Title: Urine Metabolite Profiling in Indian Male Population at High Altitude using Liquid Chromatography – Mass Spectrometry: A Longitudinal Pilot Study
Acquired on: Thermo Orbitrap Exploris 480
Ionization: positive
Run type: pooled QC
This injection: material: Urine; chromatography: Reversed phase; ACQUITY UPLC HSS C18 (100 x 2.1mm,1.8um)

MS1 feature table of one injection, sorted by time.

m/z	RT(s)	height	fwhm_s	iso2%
441.1510	291	6.1e6	6	-
173.0810	291	6.0e6	4	-
232.1182	291	4.6e6	5	-
155.0704	291	4.5e6	5	-
396.1407	291	4.3e6	5	-
659.3247	291	4.0e6	4	-
137.0598	291	3.6e6	7	-
183.0653	291	3.0e6	7	-
284.1859	291	2.9e6	3	-
165.1387	291	2.9e6	4	-
198.1127	291	2.9e6	5	-
169.0973	291	2.9e6	7	-
640.2061	291	2.7e6	7	-
112.0506	291	2.4e6	7	-
283.0493	291	2.4e6	7	-
211.1443	291	2.4e6	5	-
325.1510	292	6.0e6	4	-
342.2390	292	4.2e6	5	-
816.8592	292	3.9e6	5	-
305.1862	292	3.5e6	4	-
925.4491	292	3.1e6	5	-
167.1544	292	2.6e6	5	-
261.1235	292	2.4e6	8	-
294.1009	292	2.4e6	6	-
190.0496	293	1.6e7	4	-
360.2021	293	6.5e6	5	-
390.1401	293	5.9e6	4	-
283.1754	293	5.5e6	4	-
390.1949	293	4.7e6	6	-
231.1342	293	3.5e6	6	-
293.1498	293	3.5e6	4	-
300.2020	293	3.5e6	4	-
372.1843	293	3.3e6	5	-
179.0704	293	2.7e6	16	-
323.1216	293	2.5e6	9	-
675.2624	293	2.4e6	6	-
304.1757	294	2.3e7	4	-
257.1498	294	1.2e7	5	-
309.1423	294	1.1e7	5	-
162.0549	294	1.1e7	4	-
275.1604	294	9.2e6	5	-
184.0606	294	6.9e6	5	-
453.1622	294	5.7e6	5	-
270.1339	294	4.7e6	5	-
294.1373	294	3.8e6	4	-
346.2227	295	2.1e7	4	-
269.1499	295	1.5e7	5	-
368.1377	295	1.4e7	5	-
152.0707	295	1.0e7	9	-
251.1393	295	8.7e6	4	-
328.1029	295	8.0e6	4	-
699.2948	295	7.8e6	4	-
227.1028	295	6.4e6	5	-
295.1655	295	5.2e6	5	-
166.1228	295	4.9e6	4	-
141.0911	295	4.1e6	6	-
179.1180	295	3.9e6	4	-
167.0816	295	3.1e6	10	-
400.2196	295	2.4e6	5	-
295.0749	296	2.1e7	5	-
233.1287	296	2.0e7	4	-
271.0750	296	1.7e7	5	-
725.2197	296	1.6e7	4	-
426.1447	296	1.1e7	5	-
166.0322	296	7.3e6	5	-
314.0841	296	6.0e6	5	-
647.1457	296	5.9e6	3	-
358.1436	296	5.6e6	4	-
192.1053	296	4.7e6	4	-
226.3704	296	3.5e6	16	-
140.0169	296	3.5e6	5	-
184.0428	296	2.9e6	5	-
314.1812	297	8.3e6	4	-
297.1547	297	7.5e6	4	-
225.0694	297	6.5e6	5	-
269.0593	297	5.4e6	5	-
319.1364	297	4.2e6	4	-
351.0415	297	4.0e6	5	-
397.1103	297	3.0e6	4	-
168.1133	297	2.7e6	4	-
291.1705	297	2.7e6	5	-
434.1664	297	2.6e6	6	-
328.1759	297	2.5e6	5	-
253.0643	297	2.4e6	5	-
146.0601	298	2.1e7	3	-
327.0505	298	1.9e7	4	11
493.2816	298	1.0e7	4	-
170.0602	298	6.1e6	5	-
210.1127	298	5.0e6	5	-
309.1083	298	4.2e6	4	-
278.1424	298	3.7e6	4	-
164.0200	298	3.3e6	4	-
153.1388	298	2.4e6	4	-
192.0657	299	2.1e7	4	-
480.1540	299	1.7e7	4	-
326.0874	299	1.3e7	5	-
670.2167	299	9.9e6	4	-
441.1510	299	9.7e6	6	-
266.1137	299	7.2e6	5	-
311.0700	299	5.5e6	4	-
248.1417	299	5.1e6	5	-
249.0871	299	4.2e6	6	-
153.0911	299	3.9e6	7	-
340.1758	299	3.8e6	4	-
286.1401	299	3.7e6	4	-
144.0809	299	3.6e6	5	-
171.1017	299	3.0e6	5	-
131.0452	299	2.8e6	6	-
330.1187	300	7.3e6	4	-
1153.5412	300	5.5e6	5	-
380.1921	300	4.4e6	13	-
217.1072	300	4.4e6	5	-
230.1025	300	4.0e6	5	-
420.1871	300	3.9e6	15	-
315.1998	300	3.3e6	7	-
199.0967	300	2.7e6	14	-
253.1648	300	2.4e6	4	-
106.0369	301	1.8e7	3	-
333.1160	301	1.2e7	5	-
236.0954	301	9.1e6	4	-
165.0911	301	9.0e6	4	-
328.1605	301	5.6e6	4	-
259.1654	301	5.5e6	5	-
187.0967	301	5.4e6	5	-
338.1273	301	3.8e6	5	-
166.0864	301	3.7e6	6	-
318.1009	301	3.3e6	6	-
356.1919	301	3.1e6	5	-
303.1012	301	2.7e6	4	-
438.1977	301	2.6e6	15	-
184.0970	301	2.6e6	5	-
247.1671	301	2.5e6	5	-
379.1605	301	2.5e6	7	-
243.1229	301	2.3e6	15	-
366.1400	302	1.7e7	6	-
263.1029	302	1.5e7	6	-
166.1228	302	1.0e7	5	-
316.2122	302	9.0e6	5	-
300.1445	302	8.0e6	5	-
232.1182	302	7.0e6	5	-
254.1027	302	5.3e6	7	-
214.0535	302	4.9e6	5	-
304.0489	302	4.7e6	10	-
180.0597	302	4.7e6	4	-
242.0484	302	4.4e6	4	-
270.0798	302	4.2e6	4	-
155.0704	302	4.0e6	7	-
376.1245	302	4.0e6	5	-
181.0721	302	3.3e6	19	-
215.0916	302	3.2e6	6	-
179.0738	302	3.2e6	5	-
261.0908	302	3.0e6	7	-
251.1281	302	2.9e6	10	-
342.2392	302	2.9e6	11	-
226.3729	302	2.4e6	12	-
394.1714	302	2.0e7	7	15
202.0477	302	1.9e7	5	-
314.1965	302	1.9e7	8	-
313.1398	302	1.6e7	5	-
241.1186	302	1.0e7	4	-
282.1451	302	9.7e6	4	-
576.1295	302	9.4e6	6	-
123.0442	302	7.4e6	6	-
398.2026	302	7.2e6	5	-
392.1193	302	7.0e6	5	-
283.1291	302	6.2e6	5	-
173.0810	302	5.1e6	5	-
391.1618	302	4.6e6	4	-
303.1554	302	4.3e6	5	-
105.0360	302	4.2e6	6	-
363.1654	302	3.1e6	7	-
371.0955	302	3.0e6	6	-
163.0755	302	2.9e6	11	-
237.1488	302	2.9e6	14	-
234.1703	302	2.4e6	4	-
411.2496	303	1.7e7	6	-
118.0652	303	1.5e7	7	-
277.1185	303	8.0e6	29	-
443.1659	303	6.2e6	4	-
289.1761	303	4.3e6	5	-
404.1557	303	3.0e6	6	-
245.0845	303	2.8e6	4	-
359.1342	303	2.6e6	9	-
399.1271	303	2.4e6	8	-
267.1231	304	2.1e7	4	-
164.0378	304	1.6e7	5	-
278.1060	304	1.4e7	4	-
122.0601	304	1.4e7	7	-
250.1111	304	1.1e7	5	-
320.1707	304	9.9e6	4	-
310.1653	304	9.2e6	4	-
294.1374	304	8.2e6	4	-
436.1456	304	7.5e6	4	-
285.1337	304	7.2e6	6	-
247.1080	304	6.6e6	5	-
280.1296	304	5.8e6	4	-
272.0928	304	5.4e6	4	-
359.0735	304	5.3e6	5	-
551.2356	304	5.2e6	3	-
317.2075	304	4.7e6	4	-
